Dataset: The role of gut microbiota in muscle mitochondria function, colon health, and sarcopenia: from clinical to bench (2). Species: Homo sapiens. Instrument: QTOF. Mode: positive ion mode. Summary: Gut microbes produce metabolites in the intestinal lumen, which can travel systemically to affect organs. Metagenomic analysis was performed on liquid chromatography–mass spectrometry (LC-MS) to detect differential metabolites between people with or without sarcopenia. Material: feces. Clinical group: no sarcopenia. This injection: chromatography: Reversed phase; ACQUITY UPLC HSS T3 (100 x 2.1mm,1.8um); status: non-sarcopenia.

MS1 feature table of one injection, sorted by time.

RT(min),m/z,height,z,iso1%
2.29,222.1,6.1e2,-,-
2.30,336.2,4.5e2,-,-
2.30,329.1,4.4e2,-,-
2.30,125.0,4.0e2,-,-
2.30,271.1,2.6e2,-,-
2.31,112.1,1.7e3,-,-
2.31,207.1,5.8e2,-,-
2.31,309.2,2.7e2,-,-
2.31,194.1,1.2e3,-,-
2.31,192.1,1.1e3,-,-
2.31,331.2,8.6e2,-,-
2.31,308.2,4.7e2,-,-
2.31,246.1,3.3e2,-,-
2.31,278.1,2.7e2,-,-
2.32,283.1,9.3e2,-,-
2.32,279.1,5.0e2,-,-
2.32,77.0,4.0e2,-,-
2.32,154.0,3.7e2,-,-
2.32,93.1,3.4e2,-,-
2.33,229.2,1.2e3,-,-
2.33,267.2,9.2e2,-,-
2.33,116.1,4.9e2,-,-
2.33,303.1,4.6e2,-,-
2.33,132.0,4.2e2,-,-
2.33,243.1,3.7e2,-,-
2.33,332.1,3.5e2,-,-
2.33,133.0,3.5e2,-,-
2.33,314.1,2.9e2,-,-
2.33,91.0,2.9e2,-,-
2.34,210.2,1.8e3,-,-
2.34,257.1,8.7e2,-,-
2.34,150.1,7.3e2,-,-
2.34,141.0,6.3e2,-,-
2.34,378.1,3.2e2,-,-
2.35,245.1,1.1e3,-,-
2.35,291.2,8.7e2,-,-
2.35,203.1,6.8e2,-,-
2.35,174.1,6.0e2,-,-
2.35,173.1,4.6e2,-,-
2.35,148.1,3.7e2,-,-
2.36,218.1,1.4e3,-,-
2.36,191.1,1.1e3,-,-
2.36,172.1,3.7e2,-,-
2.36,390.2,3.6e2,-,-
2.36,429.2,3.6e2,-,-
2.36,264.1,3.1e2,-,-
2.36,251.1,3.1e2,-,-
2.36,151.1,3.1e2,-,-
2.36,146.1,7.4e2,-,-
2.36,177.1,4.4e2,-,-
2.36,250.1,3.8e2,-,-
2.36,165.1,3.2e2,-,-
2.37,237.1,1.5e3,-,-
2.37,300.2,6.4e2,-,-
2.37,195.1,4.0e2,-,-
2.37,426.2,3.8e2,-,-
2.37,290.0,3.2e2,-,-
2.37,132.1,2.9e2,-,-
2.38,227.1,1.2e3,-,-
2.38,153.1,6.3e2,-,-
2.38,359.2,4.5e2,-,-
2.38,132.1,2.4e2,-,-
2.39,277.1,1.8e3,-,-
2.39,256.2,1.8e3,-,-
2.39,208.2,1.7e3,-,-
2.39,72.1,7.4e2,-,-
2.39,89.1,6.6e2,-,-
2.39,133.1,5.4e2,-,-
2.39,286.1,3.2e2,-,-
2.40,425.2,1.2e3,-,-
2.40,253.2,6.4e2,-,-
2.40,221.1,5.3e2,-,-
2.40,177.1,4.3e2,-,-
2.40,149.1,4.0e2,-,-
2.41,298.1,5.9e2,-,-
2.41,130.1,4.8e2,-,-
2.41,185.0,3.7e2,-,-
2.41,539.2,2.7e2,-,-
2.41,110.1,1.8e3,-,-
2.41,322.2,7.4e2,-,-
2.41,211.1,5.2e2,-,-
2.41,171.0,4.1e2,-,-
2.42,194.1,5.4e2,-,-
2.42,222.1,3.9e2,-,-
2.43,279.2,9.2e2,-,-
2.43,201.1,7.8e2,-,-
2.43,269.1,5.7e2,-,-
2.43,119.1,5.3e2,-,-
2.43,91.0,5.1e2,-,-
2.43,155.1,4.8e2,-,-
2.43,213.1,3.9e2,-,-
2.43,159.1,3.9e2,-,-
2.43,173.2,3.0e2,-,-
2.44,291.1,7.1e2,-,-
2.44,118.1,5.0e2,-,-
2.44,223.1,4.9e2,-,-
2.44,199.1,4.7e2,-,-
2.44,250.1,4.0e2,-,-
2.44,294.2,3.6e2,-,-
2.44,365.2,3.0e2,-,-
